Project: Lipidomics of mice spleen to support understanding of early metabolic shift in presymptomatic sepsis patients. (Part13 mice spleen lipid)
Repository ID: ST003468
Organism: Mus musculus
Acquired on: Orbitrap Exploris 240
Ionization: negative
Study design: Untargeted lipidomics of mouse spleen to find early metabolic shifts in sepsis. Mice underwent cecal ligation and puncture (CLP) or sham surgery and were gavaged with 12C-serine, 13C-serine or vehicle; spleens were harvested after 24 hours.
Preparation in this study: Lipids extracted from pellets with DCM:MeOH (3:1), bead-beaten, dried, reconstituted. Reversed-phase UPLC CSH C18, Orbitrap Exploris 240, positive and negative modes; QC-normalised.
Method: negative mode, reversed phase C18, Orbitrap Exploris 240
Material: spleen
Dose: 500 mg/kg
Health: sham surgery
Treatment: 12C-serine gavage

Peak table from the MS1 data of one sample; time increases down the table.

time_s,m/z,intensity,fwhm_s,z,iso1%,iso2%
533,207.837,3.6e5,45,-,-,-
533,215.868,3.1e5,66,-,-,-
534,740.523,4.4e5,10,1,48,-
534,1255.999,3.0e5,10,1,102,-
535,929.132,4.7e5,9,1,82,-
535,1260.996,2.1e5,11,1,68,32
535,931.131,5.2e5,9,1,58,47
536,803.104,6.3e5,8,-,-,-
536,804.105,5.2e5,8,-,-,-
536,1123.104,2.6e5,9,1,80,63
537,893.155,1.3e6,9,1,84,74
537,995.077,7.3e5,11,-,-,-
537,1131.134,6.2e5,9,1,102,104
537,1247.103,5.4e5,10,1,106,104
537,1268.026,5.4e5,10,1,72,55
537,805.104,4.7e5,8,1,50,25
537,1257.996,4.6e5,11,1,91,73
537,1266.028,3.9e5,9,1,100,-
537,1199.121,3.2e5,11,1,99,107
537,1148.124,3.1e5,10,1,103,101
537,1103.141,2.2e5,14,-,-,-
538,1013.088,1.0e6,10,1,87,83
538,852.470,8.2e5,10,1,45,16
538,855.594,7.9e5,11,-,-,-
538,920.457,4.6e5,10,1,46,19
538,858.487,3.4e5,10,1,53,-
539,790.500,1.2e6,10,1,48,14
539,502.138,2.2e5,21,1,31,-
539,982.428,2.2e5,9,1,38,-
540,854.591,1.3e6,11,-,-,-
540,780.471,2.3e5,9,-,-,-
542,788.581,5.9e5,17,1,55,10
543,970.203,2.0e6,8,1,96,79
543,775.596,1.7e6,10,1,51,14
543,967.182,3.4e5,14,1,83,-
543,996.091,1.8e6,9,1,87,95
543,977.171,1.6e6,7,1,93,81
543,878.591,1.1e6,9,1,53,-
543,461.116,9.0e5,10,-,-,-
543,892.194,4.3e5,9,-,-,-
543,655.068,4.3e5,10,1,59,52
543,966.190,3.3e5,7,-,-,-
543,463.113,2.2e5,12,1,40,-
544,1029.158,1.1e6,14,1,50,24
544,746.118,3.3e5,8,-,-,-
544,950.178,2.3e5,8,-,-,-
545,889.197,9.3e5,9,1,86,78
545,863.162,6.4e5,9,1,85,69
545,933.204,5.0e5,8,1,90,83
545,745.118,4.1e5,8,-,-,-
545,667.141,7.4e5,10,1,57,41
545,462.117,3.6e5,10,-,-,-
545,203.087,3.2e5,16,-,-,-
545,747.115,2.6e5,8,-,-,-
545,595.098,2.6e5,10,-,-,-
546,202.079,1.1e6,16,-,-,-
546,507.121,4.0e5,11,-,-,-
546,1004.131,2.4e5,8,-,-,-
546,1037.095,2.3e5,11,1,70,45
546,1142.088,2.1e5,8,-,-,-
547,752.523,4.0e5,9,1,54,-
547,982.117,3.6e5,11,1,94,60
547,766.539,2.5e5,12,1,57,-
547,878.486,2.4e5,13,1,54,-
547,816.516,4.0e5,15,1,55,-
547,880.604,2.5e5,22,-,-,-
548,1038.476,2.4e5,10,-,-,-
548,1028.160,1.9e6,14,-,-,-
548,801.126,9.8e5,8,1,71,54
548,914.534,4.8e5,13,1,53,-
548,981.115,4.0e5,11,-,-,-
548,935.112,3.1e5,13,1,89,82
549,1071.167,9.4e5,10,1,88,92
549,1044.176,3.9e5,10,1,86,73
549,830.522,3.7e5,12,-,-,-
549,1043.178,3.4e5,10,-,-,-
549,769.535,3.2e5,12,-,-,-
549,770.530,2.7e5,12,1,48,-
550,221.025,7.3e5,31,1,9,-
550,795.550,2.9e5,17,-,-,-
550,862.520,2.7e5,12,1,69,-
550,1044.493,2.4e5,13,1,53,-
551,846.547,2.1e6,11,1,47,14
551,908.518,1.1e6,11,1,48,19
551,210.950,8.7e5,55,-,-,-
551,768.531,6.8e5,12,-,-,-
551,836.519,2.7e5,11,1,54,37
552,976.505,5.4e5,12,1,56,-
552,745.138,2.9e5,12,-,-,-
552,878.215,3.4e5,24,-,-,-
553,838.559,1.7e6,10,1,53,15
553,207.976,2.2e5,24,-,-,-
554,814.596,3.4e5,12,1,53,-
554,921.150,2.7e5,7,1,82,75
555,346.018,2.2e5,24,-,-,-
556,256.955,7.6e5,44,-,-,-
556,493.242,4.6e5,39,-,-,-
560,341.049,2.9e5,68,1,14,-
562,1199.120,2.6e5,11,-,-,-
562,299.002,3.9e5,43,-,-,-
